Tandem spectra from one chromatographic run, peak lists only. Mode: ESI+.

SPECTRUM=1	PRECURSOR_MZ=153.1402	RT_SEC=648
96.0837 = 12
125.1087 = 6
153.1407 = 100
END

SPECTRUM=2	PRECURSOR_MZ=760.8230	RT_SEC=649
104.1027 = 6
158.9578 = 14
184.0747 = 88
185.0840 = 7
200.9295 = 5
200.9554 = 20
216.8857 = 7
216.9238 = 40
217.9307 = 6
218.9182 = 9
226.9513 = 100
227.9540 = 8
270.9763 = 8
294.9422 = 7
302.9854 = 5
336.9261 = 11
352.8907 = 18
362.9240 = 8
430.8820 = 6
430.9251 = 5
456.8208 = 6
END

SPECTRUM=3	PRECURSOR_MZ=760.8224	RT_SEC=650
146.9897 = 5
158.9639 = 23
162.0502 = 6
184.0732 = 86
185.0824 = 7
200.9495 = 12
216.9217 = 67
218.9244 = 17
226.9511 = 100
284.9595 = 6
287.9626 = 5
294.9339 = 9
336.9317 = 5
344.8672 = 6
352.9081 = 13
362.9299 = 13
418.9314 = 5
420.8843 = 6
422.9512 = 8
END

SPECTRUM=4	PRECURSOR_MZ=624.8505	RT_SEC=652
126.9939 = 4
134.9896 = 4
135.0078 = 7
158.9540 = 15
200.9528 = 12
201.9629 = 4
202.0516 = 4
216.9224 = 32
218.9246 = 9
226.9531 = 14
270.9778 = 4
274.9245 = 4
312.3074 = 6
340.3482 = 8
351.9706 = 5
362.9228 = 4
364.9544 = 4
393.9770 = 8
413.9787 = 5
415.9720 = 4
455.9856 = 5
475.9851 = 6
477.9375 = 4
477.9910 = 9
539.9600 = 4
540.0139 = 10
557.9603 = 5
558.0096 = 9
559.0113 = 4
621.9698 = 18
622.0256 = 100
622.8677 = 4
622.9204 = 6
623.0126 = 12
623.0405 = 12
END

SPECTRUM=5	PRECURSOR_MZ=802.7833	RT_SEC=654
134.9911 = 7
139.1817 = 4
146.9825 = 13
158.9670 = 15
184.0730 = 33
200.9548 = 14
226.8967 = 4
226.9478 = 100
227.9558 = 8
242.9367 = 4
256.9632 = 5
268.9577 = 4
270.9700 = 8
276.9244 = 4
294.9027 = 6
294.9376 = 4
322.9707 = 4
331.0889 = 5
336.9236 = 5
362.9280 = 18
394.8882 = 4
430.9140 = 10
447.9062 = 4
462.1980 = 4
622.4057 = 4
745.4264 = 4
END

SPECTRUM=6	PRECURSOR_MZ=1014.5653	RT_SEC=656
134.0214 = 7
146.9868 = 17
158.9620 = 7
200.9256 = 8
200.9547 = 7
216.9333 = 8
226.9536 = 43
270.9756 = 21
336.9274 = 11
362.8817 = 7
362.9226 = 13
392.9296 = 6
404.9113 = 10
430.9173 = 15
437.1881 = 6
465.2264 = 7
472.9007 = 14
474.9298 = 7
540.8795 = 10
627.5257 = 38
628.5311 = 12
629.5415 = 8
751.4149 = 6
751.5171 = 26
752.4989 = 10
752.5375 = 7
808.5674 = 8
810.4063 = 6
810.4720 = 11
810.6030 = 100
811.4449 = 6
811.4941 = 7
811.6042 = 40
812.5667 = 14
812.6035 = 14
879.6053 = 6
END

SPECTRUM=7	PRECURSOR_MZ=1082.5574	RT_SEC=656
146.9801 = 16
158.9713 = 6
200.9536 = 14
226.9528 = 42
270.9802 = 13
296.0197 = 5
336.9314 = 9
352.8933 = 5
362.9359 = 11
404.9253 = 11
406.9413 = 5
421.2353 = 7
430.9097 = 14
472.9018 = 7
540.8575 = 6
540.8865 = 6
608.8735 = 6
627.5328 = 12
676.8442 = 5
751.4271 = 5
751.5176 = 22
752.5399 = 8
808.5811 = 7
810.5145 = 22
810.5938 = 100
811.4778 = 5
811.5239 = 12
811.5961 = 47
812.5266 = 8
812.6005 = 19
878.5963 = 12
1078.3030 = 6
1079.2942 = 6
END

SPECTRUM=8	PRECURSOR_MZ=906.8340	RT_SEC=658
146.9768 = 2
158.9648 = 9
200.9499 = 2
226.9542 = 100
227.9597 = 7
228.9368 = 3
229.9518 = 2
269.9931 = 2
270.9758 = 4
287.9780 = 2
294.9378 = 12
295.9385 = 4
299.1269 = 2
301.0136 = 2
362.9273 = 32
363.8935 = 2
430.7894 = 2
430.9195 = 28
431.9250 = 2
498.8980 = 7
534.3937 = 2
556.8580 = 2
566.7125 = 2
566.8976 = 2
634.8438 = 2
751.5066 = 2
778.5737 = 2
836.5363 = 2
836.6086 = 2
END

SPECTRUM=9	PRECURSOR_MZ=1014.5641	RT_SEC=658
134.9999 = 9
146.9829 = 40
158.9600 = 8
200.9530 = 16
226.9521 = 28
270.9557 = 13
270.9807 = 7
294.9377 = 12
336.8626 = 5
336.9283 = 14
404.9231 = 18
406.9393 = 9
430.9126 = 17
472.9078 = 15
474.9430 = 18
526.3085 = 5
540.8510 = 5
605.5270 = 5
608.8687 = 10
627.5422 = 14
628.5087 = 8
676.8836 = 8
678.9047 = 5
749.4250 = 6
751.3885 = 6
751.5314 = 32
752.4895 = 8
752.5594 = 10
808.5619 = 5
810.6052 = 100
811.5188 = 11
811.6055 = 45
812.6013 = 14
877.6088 = 8
878.5975 = 14
880.6170 = 5
END

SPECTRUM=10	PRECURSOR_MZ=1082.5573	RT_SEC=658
146.9589 = 7
146.9833 = 14
158.9702 = 9
200.9577 = 12
216.9272 = 11
226.9544 = 60
227.9518 = 8
270.9864 = 16
294.9521 = 6
336.9299 = 13
362.9300 = 19
404.8956 = 6
404.9236 = 10
406.9701 = 8
430.9013 = 6
472.9043 = 10
474.9334 = 8
540.9091 = 6
605.5466 = 10
608.8699 = 13
627.4904 = 6
627.5591 = 8
676.8151 = 6
751.4373 = 7
751.5257 = 27
752.5484 = 10
808.5813 = 10
809.5913 = 6
810.4146 = 7
810.6016 = 100
811.6079 = 71
812.5712 = 15
812.6304 = 9
878.5953 = 9
879.6104 = 9
1080.2831 = 6
END

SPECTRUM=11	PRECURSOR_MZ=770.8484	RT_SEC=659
158.9664 = 23
162.0527 = 2
184.0772 = 2
200.9544 = 1
216.9239 = 2
218.9242 = 1
226.9521 = 100
227.9587 = 3
228.9473 = 2
294.9379 = 7
295.9359 = 2
362.8762 = 2
362.9273 = 18
363.9189 = 1
430.9091 = 5
431.9222 = 1
END

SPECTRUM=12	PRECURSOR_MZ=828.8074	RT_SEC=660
158.9640 = 15
174.9435 = 5
200.9506 = 8
216.8861 = 7
216.9240 = 28
218.9222 = 7
226.9529 = 100
252.2674 = 6
264.2563 = 6
270.9358 = 6
270.9588 = 6
270.9789 = 8
284.8748 = 6
294.9443 = 14
352.8898 = 33
362.9242 = 11
363.9283 = 6
420.8887 = 21
430.9035 = 14
488.8781 = 11
559.0234 = 6
751.5099 = 6
825.4919 = 5
END

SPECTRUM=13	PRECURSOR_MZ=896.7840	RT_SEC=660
135.0031 = 5
146.9815 = 7
157.9845 = 6
158.9693 = 7
200.9568 = 16
216.8903 = 8
216.9228 = 19
218.9233 = 19
226.9532 = 100
228.9622 = 7
252.9806 = 5
270.9722 = 8
286.0398 = 7
286.9887 = 7
294.9383 = 6
300.9853 = 5
301.2047 = 6
311.9267 = 5
336.9328 = 10
349.8254 = 6
352.8954 = 18
362.9358 = 7
420.8846 = 18
430.9133 = 21
488.9215 = 8
514.9239 = 6
551.2759 = 6
556.8754 = 7
626.8522 = 6
752.5351 = 6
810.5917 = 13
END

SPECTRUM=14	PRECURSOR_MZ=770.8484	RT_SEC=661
158.9658 = 16
162.0397 = 1
200.9272 = 1
216.9236 = 2
226.9509 = 100
227.9487 = 5
228.9532 = 2
292.9533 = 1
294.9381 = 6
298.0231 = 1
336.9308 = 1
362.9169 = 16
430.8410 = 2
430.9149 = 6
498.9014 = 1
END

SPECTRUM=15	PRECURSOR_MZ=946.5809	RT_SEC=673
146.9509 = 6
146.9826 = 69
158.9684 = 16
163.0521 = 6
200.9320 = 6
200.9560 = 27
202.9959 = 8
226.9527 = 47
270.9777 = 20
336.9270 = 25
362.9265 = 8
404.9210 = 14
406.9538 = 6
430.9053 = 7
437.1918 = 9
472.9129 = 8
474.9349 = 7
540.8793 = 9
605.5297 = 7
605.5530 = 8
625.5267 = 6
627.5141 = 27
628.4879 = 12
628.5464 = 14
751.5180 = 54
752.5228 = 22
753.4950 = 8
808.5242 = 8
808.5987 = 7
809.5655 = 9
810.4256 = 7
810.6071 = 100
811.4860 = 6
811.5347 = 20
811.5926 = 35
812.6074 = 15
END

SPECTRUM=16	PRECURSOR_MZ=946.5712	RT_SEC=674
146.9821 = 57
158.9594 = 11
164.9953 = 5
176.0683 = 6
200.9483 = 16
226.9520 = 62
270.9802 = 19
336.9289 = 15
336.9789 = 6
362.9231 = 11
404.8994 = 10
406.9381 = 7
430.9132 = 23
467.2265 = 7
540.8879 = 11
566.8960 = 5
581.0131 = 6
604.5538 = 5
605.4044 = 7
605.5368 = 16
608.8823 = 11
627.4514 = 6
627.5404 = 32
628.4777 = 7
628.5421 = 18
634.8739 = 6
749.5146 = 9
751.5297 = 40
752.4865 = 19
752.5281 = 21
753.4488 = 6
808.5720 = 12
810.5974 = 100
811.6057 = 46
812.6135 = 17
813.6027 = 7
END

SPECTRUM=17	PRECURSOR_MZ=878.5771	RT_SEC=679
134.9988 = 5
146.9805 = 79
158.9642 = 10
164.9933 = 10
200.9548 = 17
226.9493 = 39
270.9371 = 5
270.9687 = 9
294.9178 = 7
336.9153 = 9
362.9200 = 8
406.9541 = 12
430.9336 = 5
445.2638 = 5
469.2635 = 7
472.8857 = 5
474.9358 = 7
474.9647 = 6
605.4454 = 5
605.5408 = 15
606.5437 = 10
607.5536 = 7
608.8877 = 6
627.4442 = 7
627.5307 = 54
628.5276 = 23
751.5190 = 56
752.5250 = 19
808.5763 = 12
809.5895 = 9
810.4698 = 16
810.5901 = 100
811.4816 = 9
811.6031 = 67
812.6127 = 26
813.6088 = 6
END

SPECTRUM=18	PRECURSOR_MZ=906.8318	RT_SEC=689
146.9884 = 3
158.9669 = 9
167.0164 = 2
200.9568 = 1
221.1222 = 1
226.9528 = 100
227.9603 = 4
294.9361 = 12
295.9463 = 2
298.0303 = 2
362.9248 = 32
363.9207 = 3
364.9281 = 2
430.9127 = 25
431.9174 = 2
432.9015 = 2
433.9551 = 2
498.8996 = 7
499.9130 = 1
566.8840 = 4
653.5037 = 2
702.8687 = 2
751.5223 = 1
836.5576 = 2
836.6375 = 2
906.8397 = 2
END

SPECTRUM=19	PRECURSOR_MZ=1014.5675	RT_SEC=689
146.9810 = 8
147.9878 = 5
158.9630 = 7
164.9941 = 5
200.9473 = 4
226.9527 = 45
227.9606 = 7
265.9655 = 5
270.9805 = 10
294.9361 = 5
336.9264 = 11
362.9258 = 17
404.9287 = 10
406.9492 = 6
430.8826 = 10
447.8502 = 4
467.9127 = 5
474.9247 = 7
498.8975 = 10
540.8629 = 5
540.8966 = 6
542.9373 = 6
605.5173 = 7
606.5709 = 5
627.4879 = 6
627.5261 = 11
628.5399 = 9
751.4550 = 9
751.5382 = 21
752.5260 = 9
808.4982 = 5
808.5569 = 6
810.5997 = 100
811.5960 = 62
812.4198 = 6
812.6110 = 15
END

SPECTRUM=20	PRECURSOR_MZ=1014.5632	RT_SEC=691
135.0046 = 8
146.9852 = 25
158.9515 = 7
158.9701 = 7
200.9549 = 10
226.9536 = 42
270.9712 = 13
294.9116 = 7
294.9363 = 8
336.8849 = 7
336.9315 = 11
362.9289 = 9
404.9135 = 15
430.8967 = 8
472.8906 = 12
473.9586 = 5
474.9265 = 7
498.9041 = 5
540.9010 = 10
605.5538 = 8
606.5717 = 6
627.5274 = 15
751.5217 = 22
752.5471 = 9
753.3948 = 5
753.5295 = 9
808.5948 = 11
810.4692 = 5
810.5981 = 100
811.4897 = 12
811.6046 = 39
812.4686 = 5
812.6055 = 11
877.7122 = 5
879.5677 = 6
915.8138 = 5
END

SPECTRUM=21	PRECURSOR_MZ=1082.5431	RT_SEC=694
146.9655 = 10
158.9384 = 6
158.9700 = 20
158.9989 = 5
200.9500 = 14
226.9513 = 65
227.0924 = 6
270.9724 = 12
336.9198 = 16
338.9713 = 6
362.9151 = 15
404.9140 = 13
430.9131 = 13
431.9116 = 8
437.1731 = 7
472.8769 = 16
474.9362 = 17
520.9557 = 6
540.8942 = 8
566.8698 = 6
627.5329 = 8
628.5239 = 12
635.8672 = 8
702.8271 = 8
751.5079 = 28
752.5173 = 10
753.5444 = 7
808.6019 = 8
809.5961 = 9
810.4683 = 12
810.6038 = 100
811.6168 = 44
812.6111 = 15
878.5839 = 14
879.6047 = 8
1062.7375 = 6
END

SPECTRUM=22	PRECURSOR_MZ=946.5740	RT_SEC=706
146.9590 = 8
146.9835 = 56
158.9719 = 14
164.9925 = 11
200.9505 = 14
226.9515 = 30
270.0003 = 8
270.9781 = 18
336.9216 = 8
338.9669 = 6
362.9297 = 21
404.9213 = 10
430.9138 = 6
472.8928 = 6
474.9345 = 7
605.5117 = 11
605.5542 = 14
606.5353 = 8
606.5745 = 13
627.5322 = 39
628.4799 = 6
628.5396 = 20
629.4373 = 5
629.5346 = 10
749.4981 = 8
751.4231 = 7
751.5121 = 31
752.4355 = 6
752.5328 = 24
808.5784 = 11
810.3482 = 8
810.5959 = 100
811.4843 = 10
811.6031 = 44
812.6003 = 21
877.7339 = 14
END

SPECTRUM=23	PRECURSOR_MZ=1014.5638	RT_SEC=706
146.9592 = 6
146.9785 = 13
158.9659 = 12
164.9754 = 5
200.9439 = 15
226.9535 = 61
264.2886 = 5
270.9760 = 12
294.9265 = 5
336.9260 = 18
362.9234 = 22
363.9238 = 5
404.9108 = 8
421.2264 = 6
430.9187 = 17
449.3409 = 5
472.8954 = 7
474.9291 = 5
540.9099 = 6
566.8945 = 8
605.5283 = 6
607.5797 = 8
627.4827 = 9
627.5322 = 14
628.5320 = 11
751.5332 = 29
752.4720 = 6
752.5588 = 9
808.5731 = 13
810.4750 = 15
810.6021 = 100
811.6029 = 52
812.5269 = 5
812.5782 = 12
877.7277 = 14
878.7428 = 12
END

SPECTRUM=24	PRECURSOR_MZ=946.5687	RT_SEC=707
135.0038 = 5
146.9835 = 44
158.9539 = 8
158.9726 = 7
164.9928 = 7
200.9529 = 17
226.9544 = 48
270.9760 = 16
294.9428 = 8
312.0381 = 6
336.9325 = 18
336.9978 = 6
362.9184 = 11
404.2851 = 6
404.9097 = 12
430.9042 = 10
498.8811 = 7
498.9092 = 8
605.5538 = 17
627.3741 = 8
627.5035 = 31
628.4428 = 7
628.5369 = 19
629.5092 = 7
629.5486 = 9
751.5232 = 53
752.5239 = 23
810.4880 = 20
810.6044 = 100
811.6011 = 69
812.5837 = 15
877.6715 = 9
877.7325 = 19
878.6489 = 11
878.7141 = 9
878.7606 = 7
END

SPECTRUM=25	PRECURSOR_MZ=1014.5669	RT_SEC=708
146.9843 = 41
158.9689 = 11
200.9553 = 16
226.9072 = 7
226.9540 = 40
227.9550 = 7
243.9355 = 8
270.9752 = 7
279.9790 = 6
336.9237 = 11
336.9676 = 6
362.9235 = 17
404.9352 = 8
430.8867 = 7
474.9365 = 8
527.3614 = 7
566.8829 = 9
605.5392 = 10
606.5529 = 10
608.8883 = 7
627.5204 = 11
628.5510 = 11
751.5225 = 36
752.4790 = 9
752.5173 = 12
808.5944 = 16
810.4646 = 14
810.5969 = 100
811.4831 = 11
811.6027 = 39
812.5663 = 13
813.5944 = 8
877.7026 = 9
878.5833 = 10
878.7418 = 11
880.5765 = 8
END

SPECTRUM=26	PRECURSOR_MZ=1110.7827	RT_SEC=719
158.9612 = 19
174.9450 = 5
200.9416 = 5
226.9150 = 10
226.9528 = 99
227.9535 = 6
294.9362 = 14
298.0211 = 5
362.8823 = 13
362.9190 = 44
409.1505 = 8
426.0540 = 5
430.8152 = 12
430.8672 = 17
430.9151 = 100
431.9133 = 10
431.9988 = 6
495.8578 = 5
498.8896 = 46
566.8791 = 32
634.7986 = 8
634.8596 = 18
702.8563 = 22
770.7169 = 8
770.8077 = 7
770.8637 = 7
810.5297 = 8
810.5914 = 8
812.5582 = 8
906.8483 = 6
974.7564 = 5
END

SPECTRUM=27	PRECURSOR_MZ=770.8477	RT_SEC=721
158.9234 = 1
158.9668 = 18
184.0700 = 2
226.9513 = 100
227.9531 = 2
228.9566 = 2
294.9369 = 6
296.9383 = 1
362.9219 = 11
363.9242 = 3
430.9163 = 5
498.9087 = 1
END

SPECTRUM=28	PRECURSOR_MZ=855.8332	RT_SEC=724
135.0023 = 8
146.9839 = 5
158.9653 = 16
174.9484 = 7
175.9600 = 4
200.9581 = 5
218.9128 = 4
226.8972 = 5
226.9517 = 100
227.9547 = 9
243.9120 = 5
243.9436 = 30
260.9103 = 4
270.9784 = 8
294.9455 = 11
311.9094 = 4
311.9358 = 8
312.0360 = 4
313.0448 = 5
336.9080 = 7
362.9256 = 21
379.9138 = 16
430.9055 = 15
447.8744 = 6
465.2119 = 4
515.8884 = 7
583.8704 = 5
627.5329 = 4
751.5079 = 4
810.6381 = 5
811.5939 = 4
END

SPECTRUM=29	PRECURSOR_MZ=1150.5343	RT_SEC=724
135.0078 = 6
146.9856 = 6
226.9539 = 64
227.9567 = 6
243.9456 = 7
270.9865 = 13
271.9703 = 7
362.9174 = 10
404.9048 = 8
406.9521 = 6
430.8557 = 9
430.9069 = 11
465.2036 = 6
472.8989 = 16
474.9328 = 8
507.8475 = 6
540.8506 = 12
608.9030 = 7
627.5235 = 6
676.8712 = 10
751.5324 = 14
752.5283 = 10
753.5402 = 6
770.8080 = 6
807.0126 = 6
809.6028 = 7
810.4097 = 6
810.4964 = 13
810.5945 = 100
811.5107 = 19
811.5922 = 62
812.5947 = 22
878.5780 = 26
878.7195 = 6
879.5490 = 8
879.5842 = 11
END

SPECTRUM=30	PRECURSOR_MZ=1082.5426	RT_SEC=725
146.9826 = 23
158.9482 = 10
158.9696 = 9
200.9461 = 16
216.9151 = 5
226.9519 = 55
227.9522 = 5
336.9215 = 14
362.9215 = 17
404.9305 = 5
430.8752 = 9
430.9062 = 13
472.8813 = 10
473.9565 = 6
498.8673 = 6
540.8350 = 10
540.8787 = 12
608.8541 = 11
627.5197 = 16
628.5358 = 12
751.4531 = 10
751.5142 = 20
752.4275 = 8
752.5182 = 17
782.5563 = 6
808.5822 = 9
810.3827 = 5
810.4564 = 17
810.5972 = 100
811.5970 = 54
812.5611 = 5
812.6361 = 7
813.6164 = 7
876.5560 = 5
878.5594 = 6
878.6088 = 7
END

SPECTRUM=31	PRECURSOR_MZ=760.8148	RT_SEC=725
135.0027 = 5
158.9624 = 12
184.0135 = 7
184.0753 = 100
185.0786 = 4
192.0122 = 3
200.9443 = 8
216.9225 = 22
218.9234 = 11
226.9473 = 51
242.9337 = 3
270.9811 = 4
294.9412 = 10
312.9862 = 3
317.9744 = 3
336.9204 = 7
337.9323 = 3
352.8715 = 3
352.8992 = 6
353.9185 = 6
412.8242 = 3
420.8743 = 4
504.9676 = 3
END

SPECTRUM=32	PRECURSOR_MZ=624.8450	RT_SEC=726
158.9299 = 5
158.9650 = 23
200.9501 = 10
216.9249 = 22
218.9177 = 10
226.9498 = 39
227.9543 = 6
267.9388 = 4
285.9467 = 3
288.1390 = 4
289.9445 = 4
294.9351 = 4
309.9558 = 4
351.9573 = 6
354.9124 = 4
373.9523 = 4
455.9820 = 6
457.9928 = 3
476.0032 = 6
477.9826 = 9
539.9206 = 4
539.9958 = 11
558.9854 = 4
621.8506 = 5
622.0214 = 100
623.0198 = 19
END

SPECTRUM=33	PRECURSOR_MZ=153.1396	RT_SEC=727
96.0854 = 5
98.0850 = 6
111.0936 = 6
125.1101 = 14
130.0760 = 3
138.1181 = 3
144.0885 = 4
153.1420 = 100
END

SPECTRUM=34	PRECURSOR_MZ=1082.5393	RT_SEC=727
146.9846 = 11
147.9895 = 5
158.9639 = 7
200.9493 = 6
226.9520 = 38
336.8996 = 7
362.9153 = 9
404.9114 = 9
430.9008 = 4
472.9022 = 15
498.8423 = 6
515.8925 = 5
540.8759 = 13
566.8873 = 5
605.5176 = 6
608.8833 = 6
608.9089 = 8
627.4694 = 8
627.5265 = 13
628.5522 = 6
676.8487 = 7
744.8555 = 5
749.4592 = 4
751.5311 = 19
752.5271 = 16
808.5862 = 8
810.3076 = 5
810.4391 = 9
810.5047 = 25
810.6008 = 100
811.5328 = 24
811.5986 = 40
812.5994 = 14
813.6152 = 4
878.5637 = 6
879.5836 = 4
END

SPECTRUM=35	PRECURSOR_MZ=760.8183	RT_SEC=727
158.9672 = 13
163.0625 = 2
174.9506 = 3
184.0729 = 100
185.0483 = 3
185.0721 = 2
197.0826 = 2
200.9531 = 15
216.9251 = 19
217.9395 = 2
218.9187 = 3
226.9480 = 26
227.9478 = 5
336.9304 = 2
352.8919 = 5
353.9074 = 2
362.9121 = 3
403.0043 = 2
404.9107 = 2
417.9655 = 2
421.9043 = 4
486.9271 = 2
495.9731 = 2
566.8732 = 2
757.3867 = 2
END

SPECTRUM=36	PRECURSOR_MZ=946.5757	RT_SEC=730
146.9837 = 52
164.9719 = 3
164.9963 = 5
200.9500 = 15
226.9547 = 16
283.0261 = 4
336.9236 = 9
404.9115 = 5
406.9234 = 3
467.2410 = 5
472.8879 = 4
472.9094 = 5
605.5499 = 14
606.5604 = 5
625.4902 = 4
625.5250 = 3
627.4322 = 4
627.5260 = 27
628.4509 = 4
628.5261 = 10
629.5259 = 6
676.8698 = 4
750.5205 = 3
751.5269 = 35
752.3450 = 3
752.4762 = 6
752.5340 = 10
753.5472 = 4
808.5840 = 4
809.5820 = 4
810.3878 = 6
810.4309 = 5
810.5930 = 100
811.6015 = 57
812.6041 = 12
813.5842 = 4
END

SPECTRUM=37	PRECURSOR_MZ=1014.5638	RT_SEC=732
158.9698 = 5
226.9542 = 17
336.9320 = 5
362.9262 = 6
404.9157 = 5
430.9123 = 7
472.8867 = 10
540.8880 = 9
566.8760 = 3
583.8727 = 2
608.8676 = 10
609.8683 = 3
627.5323 = 3
676.7959 = 3
676.8670 = 4
744.8528 = 7
751.5269 = 12
752.5356 = 5
753.5421 = 3
808.4844 = 2
808.5862 = 9
809.5721 = 3
810.3947 = 4
810.5978 = 100
811.3552 = 3
811.5992 = 42
812.5123 = 4
812.6010 = 15
813.5374 = 4
813.5976 = 3
876.6066 = 2
878.4965 = 5
878.5862 = 24
879.5916 = 15
880.5358 = 3
880.8367 = 4
END

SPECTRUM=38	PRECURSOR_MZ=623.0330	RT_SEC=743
125.9958 = 7
204.9736 = 7
245.9369 = 9
247.9322 = 5
266.9242 = 5
268.9872 = 5
280.8911 = 6
287.9420 = 9
289.9439 = 10
290.9335 = 6
291.9300 = 8
292.9305 = 5
329.9512 = 6
331.9505 = 15
333.9470 = 6
349.9658 = 6
351.9490 = 8
352.9404 = 8
391.9682 = 5
393.9726 = 24
395.9642 = 9
413.9674 = 22
414.9744 = 5
415.9710 = 12
455.9910 = 23
456.9798 = 5
457.9782 = 8
475.9869 = 25
477.9819 = 47
478.9883 = 6
540.0016 = 91
540.9876 = 6
541.0190 = 9
542.0282 = 6
558.0126 = 28
623.0339 = 100
END

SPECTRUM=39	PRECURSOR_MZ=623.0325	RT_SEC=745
125.9896 = 3
204.9742 = 4
248.9759 = 3
274.9320 = 4
287.9424 = 4
289.9350 = 4
290.9288 = 6
291.9272 = 6
311.9424 = 4
331.9559 = 13
332.9439 = 3
333.9430 = 4
351.9601 = 9
353.9524 = 4
373.9601 = 4
393.9725 = 18
411.9765 = 3
413.9775 = 13
414.9553 = 4
415.9674 = 10
455.9705 = 12
456.9803 = 4
457.9839 = 8
475.9974 = 22
477.9885 = 40
478.9989 = 6
539.9098 = 6
540.0046 = 100
541.0005 = 14
557.9454 = 4
558.0145 = 40
559.0242 = 4
602.0110 = 3
623.0319 = 88
END

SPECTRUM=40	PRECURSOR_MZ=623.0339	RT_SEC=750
204.9713 = 4
247.9350 = 5
269.9363 = 5
287.9495 = 8
289.9363 = 9
290.9303 = 4
309.9532 = 4
311.9453 = 6
329.9546 = 6
331.9515 = 9
333.9431 = 4
351.9626 = 8
353.9564 = 8
371.9757 = 3
373.9630 = 5
393.9242 = 4
393.9690 = 23
395.9600 = 5
413.9730 = 15
415.9707 = 16
416.9518 = 4
455.9904 = 24
457.9805 = 7
475.9932 = 23
477.9879 = 45
478.9741 = 5
540.0051 = 98
541.0111 = 17
558.0195 = 29
559.0162 = 5
602.0230 = 4
623.0311 = 100
END

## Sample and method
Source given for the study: animalia
Acquired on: maXis
Preparation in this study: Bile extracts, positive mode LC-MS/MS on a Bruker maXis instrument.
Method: positive mode LC-MS/MS, maXis
Material: bile
Study: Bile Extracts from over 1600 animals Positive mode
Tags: Bile Acids, Animals, Bile Salts
Accession: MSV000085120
